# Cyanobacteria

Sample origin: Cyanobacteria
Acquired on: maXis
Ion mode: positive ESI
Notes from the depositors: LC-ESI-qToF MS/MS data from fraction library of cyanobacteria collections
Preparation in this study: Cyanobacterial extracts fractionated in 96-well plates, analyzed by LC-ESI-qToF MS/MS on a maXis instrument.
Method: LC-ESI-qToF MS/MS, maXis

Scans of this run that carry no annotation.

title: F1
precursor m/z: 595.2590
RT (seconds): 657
281.047 100
525.280 89
388.861 87
226.948 84
252.878 76
553.352 75
592.333 75
311.297 71
538.598 70
197.971 69
343.198 67
173.078 65
410.254 65
138.097 61
261.093 60
185.892 59
186.128 59
293.177 59
268.301 58
299.067 58
506.566 58
158.968 57

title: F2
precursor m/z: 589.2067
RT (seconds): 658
557.301 100
559.294 86
587.487 63
558.303 59
525.285 56
303.077 52
560.294 41
153.055 34
455.312 34
122.097 31
270.975 31
550.355 31
337.229 31
551.826 31
320.875 30
382.103 30
226.952 29
250.879 29
420.164 29
291.197 28
586.430 28
232.994 28

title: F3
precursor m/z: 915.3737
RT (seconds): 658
494.566 100
495.570 39
226.948 20
607.283 12
534.263 12
533.252 11
362.927 10
158.963 9
531.237 9
594.264 9
442.294 9
562.294 8
606.288 8
430.916 8
608.912 8
608.289 7
201.128 7
566.859 7
743.384 7
770.843 7
229.001 6
434.292 6

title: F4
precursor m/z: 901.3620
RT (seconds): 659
226.952 100
593.278 93
594.281 66
520.243 60
592.271 60
494.561 52
566.889 48
495.571 40
899.621 40
702.865 37
521.250 37
471.377 33
498.922 31
899.498 31
534.253 29
533.256 29
660.332 29
899.636 28
471.287 27
884.542 26
439.525 24
493.251 24

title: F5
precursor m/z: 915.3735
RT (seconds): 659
494.567 100
495.567 71
226.953 33
607.291 27
479.416 22
506.269 22
535.264 21
533.255 16
496.572 16
846.524 15
883.524 14
606.285 12
362.929 11
608.290 11
534.257 11
439.145 10
566.892 10
479.334 9
483.305 9
771.438 9
429.391 8
710.161 8

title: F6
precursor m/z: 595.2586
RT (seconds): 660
593.385 100
525.292 92
593.462 70
226.949 68
279.194 62
330.227 62
550.266 54
592.306 53
186.891 52
456.833 50
173.083 49
461.863 49
511.379 49
158.967 47
550.588 47
455.309 46
505.357 46
339.187 45
540.900 45
592.514 45
468.357 44
402.942 42

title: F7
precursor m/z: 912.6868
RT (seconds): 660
494.566 100
495.567 35
533.251 27
607.297 24
226.949 16
608.302 15
909.660 14
479.405 12
883.533 11
158.964 11
534.260 11
701.359 10
455.299 10
910.645 10
606.277 9
496.569 9
506.268 9
609.296 8
800.466 8
293.941 8
379.265 7
420.900 7

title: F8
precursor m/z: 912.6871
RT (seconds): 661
494.566 100
495.564 48
226.950 25
533.252 18
608.304 16
909.647 16
496.576 13
534.251 13
519.468 12
607.288 12
506.261 10
562.305 9
910.722 9
136.127 8
609.305 8
300.969 7
325.062 7
497.395 7
242.106 7
363.944 7
910.656 7
362.926 7

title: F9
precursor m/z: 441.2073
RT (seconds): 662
438.503 100
439.507 68
371.161 16
315.167 9
438.239 8
302.038 6
439.302 6
303.138 6
214.249 6
372.169 5
226.952 5
224.155 5
265.964 5
439.345 5
231.087 5
438.441 4
439.421 4
171.003 4
418.281 4
185.127 4
187.000 4
270.969 4

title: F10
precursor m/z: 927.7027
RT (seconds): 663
494.566 100
495.567 39
226.953 18
496.565 13
924.583 11
442.308 8
494.514 7
158.965 7
651.876 6
657.555 6
790.795 6
521.254 6
628.309 5
593.290 5
317.255 5
510.259 5
476.888 5
925.614 5
430.948 5
441.307 5
567.370 5
157.107 4

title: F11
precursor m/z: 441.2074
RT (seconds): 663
438.503 100
439.508 60
371.164 10
242.289 6
438.243 5
441.212 5
275.109 5
315.158 5
259.176 4
439.277 4
438.776 4
233.912 4
439.235 4
218.927 3
129.987 3
226.956 3

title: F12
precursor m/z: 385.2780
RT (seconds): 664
144.081 100
342.225 15
242.282 14
315.210 12
343.227 11
145.086 11
171.031 11
383.223 10
203.086 10
243.281 10
249.000 10
317.210 10
162.039 9
341.261 9
383.427 9
345.206 9
371.233 9
324.323 8
315.146 8
343.129 8
383.270 8
158.965 7
